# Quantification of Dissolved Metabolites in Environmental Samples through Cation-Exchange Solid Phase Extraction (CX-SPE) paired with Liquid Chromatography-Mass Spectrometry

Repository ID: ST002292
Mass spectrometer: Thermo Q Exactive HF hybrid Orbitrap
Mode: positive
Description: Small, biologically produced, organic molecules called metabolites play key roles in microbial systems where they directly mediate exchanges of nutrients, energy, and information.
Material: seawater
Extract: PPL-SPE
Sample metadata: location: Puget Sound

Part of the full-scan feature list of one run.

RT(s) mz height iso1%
268 302.138 2.2e4 -
268 216.124 2.2e4 -
268 177.113 1.8e4 -
268 524.216 1.8e4 -
268 135.044 1.6e4 -
269 162.055 2.2e4 -
270 83.050 2.4e4 -
270 149.014 2.3e4 -
270 200.128 2.0e4 -
270 130.061 1.8e4 -
270 121.084 1.6e4 -
271 512.503 2.9e4 -
271 195.088 2.3e4 -
271 164.107 2.2e4 -
271 371.327 2.0e4 -
272 95.024 1.3e5 -
272 407.050 3.3e4 -
272 294.032 3.3e4 -
272 247.166 2.7e4 -
272 430.019 2.6e4 -
272 318.170 2.4e4 -
272 252.123 2.3e4 -
272 165.139 2.2e4 -
272 95.050 2.1e4 -
272 183.101 1.7e4 -
273 106.053 1.0e5 -
273 492.324 6.3e4 31
273 354.051 2.4e4 -
273 406.204 2.3e4 -
273 279.159 1.9e4 -
273 91.042 1.8e4 -
274 244.133 3.3e4 -
274 211.297 2.8e4 -
274 121.029 2.7e4 -
274 256.263 2.7e4 -
274 223.108 2.3e4 -
274 210.185 2.2e4 -
274 239.102 2.1e4 -
274 275.103 1.9e4 -
274 439.210 1.8e4 -
